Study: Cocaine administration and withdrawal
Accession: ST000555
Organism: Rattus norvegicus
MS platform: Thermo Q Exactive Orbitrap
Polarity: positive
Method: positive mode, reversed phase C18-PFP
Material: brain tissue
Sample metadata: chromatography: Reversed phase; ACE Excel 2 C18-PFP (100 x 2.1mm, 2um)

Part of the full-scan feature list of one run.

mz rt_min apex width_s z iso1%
618.3 2.75 6.3e4 4 1 43
594.4 2.75 5.5e4 4 - -
660.3 2.75 5.5e4 3 - -
841.2 2.75 3.2e4 2 1 61
495.7 2.76 9.0e4 4 - -
632.4 2.76 4.5e4 3 - -
834.8 2.76 4.2e4 3 - -
240.2 2.76 3.8e4 2 - -
840.6 2.76 3.3e4 4 - -
239.2 2.76 3.0e4 3 - -
665.4 2.76 2.9e4 2 - -
669.0 2.76 2.8e4 6 - -
985.6 2.76 5.5e4 1 - -
624.6 2.76 4.3e4 4 - -
148.2 2.76 4.0e4 8 - -
323.2 2.76 3.8e4 3 - -
719.9 2.76 3.6e4 2 1 46
593.5 2.76 3.6e4 4 - -
179.2 2.76 3.5e4 3 - -
986.4 2.77 1.1e5 3 1 18
178.1 2.77 1.1e5 2 - -
493.6 2.77 9.4e4 3 - -
161.1 2.77 9.3e4 3 - -
928.2 2.77 6.6e4 3 1 32
165.1 2.77 4.6e4 9 - -
756.1 2.77 4.6e4 5 - -
629.9 2.77 4.2e4 3 - -
898.0 2.77 3.8e4 2 - -
531.3 2.77 3.7e4 4 - -
873.0 2.77 3.1e4 2 - -
95.3 2.78 8.4e4 5 - -
742.7 2.78 6.2e4 3 1 48
803.8 2.78 4.3e4 4 - -
619.6 2.78 4.3e4 3 - -
800.7 2.78 3.0e4 6 - -
451.2 2.78 2.9e4 3 - -
751.2 2.79 8.0e4 2 1 40
209.1 2.79 4.3e4 5 - -
848.2 2.79 4.1e4 3 - -
831.1 2.79 3.6e4 3 - -
745.5 2.79 3.6e4 2 - -
602.7 2.79 3.1e4 5 - -
653.9 2.79 2.8e4 3 - -
536.5 2.79 5.9e4 4 - -
767.7 2.79 5.8e4 1 - -
371.2 2.79 5.4e4 2 - -
393.2 2.79 4.4e4 2 - -
486.3 2.79 4.1e4 4 - -
817.8 2.79 3.7e4 3 - -
648.6 2.79 3.6e4 5 1 58
882.2 2.80 6.8e4 3 1 44
522.0 2.80 6.6e4 3 - -
340.3 2.80 5.6e4 2 1 37
869.3 2.80 5.2e4 3 - -
693.3 2.80 4.6e4 2 - -
454.3 2.80 4.4e4 2 - -
872.6 2.80 4.4e4 3 - -
665.1 2.80 4.1e4 3 - -
372.3 2.80 3.5e4 2 - -
762.6 2.80 3.5e4 5 - -
562.3 2.80 3.4e4 2 - -
803.1 2.80 3.4e4 5 - -
430.3 2.80 3.3e4 2 - -
792.2 2.80 3.3e4 5 - -
842.5 2.80 2.8e4 3 - -
665.7 2.80 2.8e4 4 - -
462.2 2.80 2.8e4 5 - -
229.1 2.80 2.7e4 4 - -
655.7 2.80 9.9e4 2 - -
615.0 2.80 9.4e4 2 - -
768.2 2.80 8.6e4 3 1 28
524.2 2.80 7.8e4 3 1 34
896.9 2.80 6.9e4 2 - -
980.7 2.80 5.4e4 3 - -
561.5 2.80 5.2e4 5 - -
761.9 2.80 5.0e4 3 - -
532.4 2.80 4.9e4 3 - -
812.9 2.80 4.9e4 3 1 67
440.5 2.80 4.0e4 2 - -
402.2 2.80 3.6e4 2 1 27
547.6 2.80 3.6e4 2 - -
315.2 2.80 3.6e4 2 - -
557.0 2.80 3.3e4 5 - -
828.1 2.80 3.3e4 4 1 52
332.1 2.80 3.3e4 3 - -
716.6 2.80 3.2e4 2 - -
835.7 2.80 3.0e4 2 - -
725.9 2.80 2.9e4 7 - -
550.4 2.81 1.1e5 2 1 44
768.7 2.81 7.2e4 3 1 33
574.5 2.81 7.2e4 4 1 41
605.5 2.81 6.8e4 4 - -
206.9 2.81 6.6e4 2 - -
733.2 2.81 6.3e4 2 1 49
741.7 2.81 5.3e4 7 - -
194.1 2.81 4.6e4 11 - -
556.5 2.81 4.3e4 3 - -
538.5 2.81 4.2e4 7 - -
709.5 2.81 3.9e4 3 - -
759.9 2.81 3.7e4 2 - -
784.5 2.81 3.3e4 3 - -
276.2 2.81 3.3e4 3 - -
610.1 2.82 7.1e4 2 - -
339.2 2.82 7.1e4 3 - -
532.8 2.82 4.7e4 6 - -
333.2 2.82 4.1e4 2 - -
868.0 2.82 4.1e4 2 - -
660.9 2.82 3.7e4 5 - -
488.4 2.82 3.3e4 4 - -
494.4 2.82 2.9e4 4 - -
573.9 2.83 6.1e4 2 - -
271.2 2.83 5.3e4 3 - -
568.9 2.83 3.6e4 3 - -
933.1 2.83 3.2e4 4 1 69
685.8 2.83 2.9e4 5 - -
651.3 2.83 9.0e4 4 - -
852.4 2.83 8.4e4 2 - -
475.9 2.83 5.2e4 3 - -
775.2 2.83 4.5e4 8 - -
770.2 2.83 4.3e4 1 - -
738.1 2.83 3.2e4 3 - -
396.3 2.83 2.7e4 2 - -
594.7 2.84 1.0e5 4 - -
508.3 2.84 1.0e5 3 - -
593.9 2.84 6.3e4 5 - -
860.4 2.84 5.8e4 4 - -
399.3 2.84 5.4e4 2 - -
633.8 2.84 3.3e4 4 - -
901.7 2.84 2.9e4 3 - -
475.0 2.84 2.8e4 4 - -
728.7 2.85 7.3e4 3 - -
622.1 2.85 5.8e4 3 - -
860.0 2.85 4.3e4 5 - -
829.3 2.85 4.2e4 4 - -
630.6 2.85 3.4e4 8 - -
546.7 2.85 1.0e5 3 1 45
830.2 2.85 5.2e4 4 - -
235.4 2.85 4.6e4 3 - -
636.8 2.85 4.1e4 4 - -
607.9 2.85 4.1e4 4 - -
847.3 2.85 3.7e4 3 - -
632.9 2.85 3.7e4 3 - -
629.8 2.85 3.2e4 2 - -
760.4 2.86 1.1e5 4 1 29
667.8 2.86 9.3e4 2 - -
646.4 2.86 9.0e4 2 - -
645.6 2.86 8.5e4 4 - -
445.2 2.86 7.2e4 3 - -
823.5 2.86 5.1e4 2 - -
714.9 2.86 4.8e4 2 1 65
508.9 2.86 4.3e4 2 - -
637.9 2.86 4.0e4 4 - -
900.2 2.86 3.6e4 2 - -
809.7 2.86 3.5e4 3 - -
241.2 2.86 3.1e4 2 - -
692.3 2.86 3.1e4 4 - -
777.9 2.86 2.9e4 5 - -
628.9 2.86 2.8e4 5 - -
605.9 2.87 1.2e5 2 1 32
500.6 2.87 1.0e5 2 1 46
456.8 2.87 6.4e4 2 - -
661.9 2.87 5.7e4 3 - -
601.9 2.87 5.6e4 2 - -
636.2 2.87 5.4e4 6 - -
872.0 2.87 5.3e4 4 - -
314.2 2.87 4.7e4 2 - -
658.0 2.87 4.3e4 2 - -
691.7 2.87 3.3e4 4 - -
729.5 2.87 2.9e4 3 - -
649.8 2.87 2.9e4 2 - -
554.8 2.87 2.8e4 4 - -
468.2 2.87 7.3e4 2 - -
660.2 2.87 5.4e4 3 - -
541.2 2.87 5.2e4 2 - -
517.7 2.87 4.6e4 3 - -
889.2 2.87 3.8e4 4 - -
848.7 2.87 3.7e4 3 - -
730.7 2.87 3.7e4 9 - -
691.3 2.87 3.5e4 5 - -
695.2 2.87 3.4e4 3 - -
495.1 2.87 3.4e4 6 - -
902.2 2.87 3.3e4 3 - -
731.7 2.87 2.9e4 4 - -
405.2 2.87 2.9e4 3 - -
669.8 2.88 1.1e5 3 - -
677.0 2.88 4.6e4 9 1 59
663.4 2.88 4.6e4 2 - -
908.3 2.88 4.4e4 2 - -
708.1 2.88 4.0e4 3 - -
718.7 2.88 2.9e4 4 - -
982.3 2.88 2.8e4 3 - -
703.3 2.88 2.8e4 2 - -
617.1 2.89 1.1e5 3 - -
892.3 2.89 8.4e4 3 - -
936.0 2.89 7.7e4 3 - -
822.0 2.89 6.8e4 2 - -
807.2 2.89 6.7e4 5 - -
683.6 2.89 5.8e4 3 - -
858.7 2.89 4.9e4 4 - -
657.5 2.89 4.8e4 3 - -
704.8 2.89 4.6e4 2 - -
745.0 2.89 4.3e4 2 - -
775.9 2.89 4.3e4 2 1 46
769.1 2.89 3.9e4 2 - -
685.2 2.89 3.0e4 4 - -
628.1 2.89 2.9e4 3 - -
911.8 2.89 2.9e4 4 - -
791.3 2.89 2.9e4 2 - -
966.4 2.89 2.8e4 2 - -
494.0 2.89 2.8e4 5 - -
841.6 2.89 2.8e4 3 - -
375.2 2.89 1.1e5 2 1 36
879.0 2.89 1.1e5 4 1 40
654.4 2.89 9.7e4 4 - -
373.1 2.89 8.1e4 4 - -
613.2 2.89 7.5e4 2 - -
687.3 2.89 6.8e4 4 - -
891.7 2.89 6.7e4 4 - -
953.9 2.89 6.1e4 3 - -
642.9 2.89 5.5e4 4 - -
829.0 2.89 5.1e4 2 - -
764.4 2.89 4.9e4 4 - -
748.7 2.89 4.7e4 4 - -
937.7 2.89 4.5e4 4 - -
894.2 2.89 4.4e4 2 - -
904.2 2.89 4.3e4 6 - -
834.8 2.89 4.2e4 3 - -
952.8 2.89 4.2e4 2 - -
999.7 2.89 4.1e4 2 - -
887.3 2.89 4.0e4 6 - -
980.5 2.89 3.7e4 1 - -
938.3 2.89 3.6e4 5 - -
858.9 2.89 3.4e4 6 - -
825.9 2.89 3.0e4 3 - -
490.6 2.90 1.1e5 3 - -
567.1 2.90 1.0e5 4 1 35
855.8 2.90 9.1e4 4 1 45
755.9 2.90 8.2e4 4 1 44
822.9 2.90 8.1e4 4 - -
831.5 2.90 7.5e4 4 - -
875.4 2.90 7.1e4 5 - -
486.8 2.90 7.0e4 2 - -
837.7 2.90 6.3e4 6 - -
275.3 2.90 6.1e4 2 - -
834.3 2.90 4.8e4 6 - -
411.7 2.90 4.7e4 2 - -
717.3 2.90 4.6e4 4 - -
413.8 2.90 4.3e4 2 - -
277.4 2.90 4.2e4 2 - -
891.3 2.90 4.2e4 4 - -
849.6 2.90 4.1e4 4 - -
82.9 2.90 3.8e4 13 - -
809.3 2.90 3.5e4 2 - -
960.4 2.90 3.1e4 4 - -
774.6 2.90 3.0e4 4 - -
959.2 2.90 2.9e4 4 - -
276.4 2.90 2.8e4 4 - -
807.6 2.90 2.8e4 2 - -
795.6 2.90 2.7e4 6 - -
755.7 2.91 1.1e5 4 1 32
440.8 2.91 1.1e5 2 - -
439.8 2.91 9.9e4 2 - -
441.8 2.91 9.7e4 2 1 34
864.9 2.91 8.1e4 3 - -
853.4 2.91 5.5e4 8 - -
997.3 2.91 5.4e4 6 1 72
768.5 2.91 5.1e4 5 - -
895.0 2.91 4.5e4 2 - -
694.3 2.91 4.3e4 6 - -
842.2 2.91 4.3e4 4 - -
965.4 2.91 3.4e4 3 - -
971.0 2.91 3.2e4 2 - -
979.4 2.91 3.1e4 3 - -
300.2 2.91 2.9e4 4 - -
990.6 2.91 2.7e4 3 - -
883.1 2.91 7.7e4 3 - -
648.7 2.91 7.6e4 3 - -
750.3 2.91 7.5e4 3 1 51
690.1 2.91 6.7e4 2 - -
772.3 2.91 6.5e4 3 1 63
830.8 2.91 5.7e4 2 - -
862.2 2.91 5.6e4 3 1 72
914.1 2.91 4.7e4 2 1 85
502.3 2.91 4.2e4 2 - -
985.9 2.91 3.8e4 4 - -
763.9 2.91 3.6e4 2 - -
955.3 2.91 3.5e4 6 - -
951.5 2.91 3.4e4 3 - -
836.2 2.91 3.4e4 5 - -
692.6 2.91 3.3e4 3 - -
945.8 2.91 3.2e4 4 - -
981.7 2.91 3.1e4 4 - -
943.0 2.91 3.0e4 5 - -
595.4 2.91 2.8e4 3 - -
740.6 2.92 9.9e4 2 - -
924.3 2.92 7.3e4 2 1 77
727.0 2.92 7.1e4 4 - -
875.9 2.92 6.7e4 4 - -
212.9 2.92 6.2e4 3 - -
567.5 2.92 5.9e4 4 - -
791.7 2.92 5.4e4 2 - -
999.1 2.92 4.5e4 2 - -
912.6 2.92 4.5e4 4 - -
583.6 2.92 4.3e4 3 - -
653.3 2.92 4.1e4 3 - -
864.3 2.92 4.1e4 6 - -
706.1 2.92 4.1e4 2 - -
772.8 2.92 4.1e4 2 - -
928.3 2.92 4.0e4 4 - -
214.0 2.92 3.9e4 2 - -
943.6 2.92 3.0e4 12 - -
963.5 2.92 2.8e4 3 - -
142.2 2.93 7.6e4 2 - -
734.2 2.93 7.6e4 5 - -
918.4 2.93 7.2e4 6 1 51
712.7 2.93 6.5e4 3 - -
917.6 2.93 5.9e4 4 - -
888.5 2.93 5.9e4 5 - -
236.1 2.93 5.8e4 2 - -
936.4 2.93 5.7e4 4 - -
710.5 2.93 5.6e4 2 - -
210.0 2.93 5.5e4 29 - -
902.0 2.93 5.1e4 3 1 59
969.4 2.93 4.9e4 2 1 74
714.6 2.93 4.8e4 2 - -
995.6 2.93 4.5e4 1 - -
839.4 2.93 4.2e4 2 - -
983.9 2.93 4.1e4 5 1 68
94.5 2.93 4.0e4 2 - -
939.4 2.93 3.9e4 5 - -
897.0 2.93 3.7e4 4 - -
919.2 2.93 3.2e4 3 - -
917.9 2.93 1.1e5 2 - -
588.1 2.93 9.6e4 2 1 28
811.6 2.93 9.2e4 3 - -
845.7 2.93 8.8e4 4 1 43
746.0 2.93 7.6e4 3 1 67
656.8 2.93 5.8e4 5 - -
923.5 2.93 5.2e4 3 - -
529.7 2.93 4.5e4 3 - -
233.1 2.93 4.5e4 3 - -
890.9 2.93 4.1e4 4 - -
765.7 2.93 3.2e4 2 - -
904.7 2.93 3.1e4 3 - -
784.8 2.93 2.9e4 3 - -
615.1 2.94 9.0e4 4 1 46
816.3 2.94 8.2e4 4 - -
883.5 2.94 6.9e4 2 - -
605.2 2.94 6.8e4 4 - -
806.2 2.94 5.8e4 9 - -
890.6 2.94 5.1e4 4 - -
942.5 2.94 5.1e4 4 - -
659.3 2.94 4.7e4 4 - -
670.9 2.94 4.7e4 2 - -
690.6 2.94 4.2e4 4 - -
602.9 2.94 3.8e4 4 - -
832.2 2.94 3.6e4 7 - -
249.8 2.94 3.4e4 3 - -
437.4 2.94 3.4e4 2 - -
881.8 2.94 2.9e4 5 - -
838.7 2.94 2.8e4 2 - -
637.9 2.95 9.5e4 4 - -
479.3 2.95 8.6e4 1 - -
605.8 2.95 7.5e4 2 - -
610.0 2.95 6.9e4 5 - -
602.2 2.95 6.2e4 4 - -
660.6 2.95 5.2e4 6 - -
761.9 2.95 4.6e4 5 1 62
677.7 2.95 4.6e4 5 - -
597.4 2.95 4.0e4 4 - -
831.2 2.95 3.9e4 2 - -
886.5 2.95 3.8e4 4 - -
882.7 2.95 3.8e4 4 - -
664.8 2.95 3.8e4 2 - -
666.7 2.95 3.6e4 2 - -
780.4 2.95 3.4e4 3 - -
706.8 2.95 2.9e4 5 - -
913.4 2.95 2.8e4 6 - -
491.3 2.95 2.8e4 4 - -
817.3 2.95 1.1e5 2 - -
816.7 2.95 8.3e4 3 - -
579.7 2.95 6.4e4 2 - -
95.1 2.95 6.3e4 2 - -
653.9 2.95 6.0e4 4 - -
640.8 2.95 5.9e4 5 - -
624.4 2.95 5.1e4 4 1 60
580.7 2.95 4.9e4 4 - -
644.8 2.95 4.7e4 8 - -
621.7 2.95 4.3e4 1 - -
805.7 2.95 4.0e4 4 - -
671.6 2.95 3.8e4 6 - -
626.5 2.95 3.7e4 2 - -
721.6 2.95 3.7e4 7 - -
869.0 2.95 3.2e4 5 - -
802.7 2.95 3.1e4 4 - -
916.8 2.95 2.9e4 9 - -
691.2 2.95 2.7e4 2 - -
651.5 2.96 1.2e5 3 - -
724.5 2.96 1.0e5 4 1 47
814.2 2.96 9.5e4 4 - -
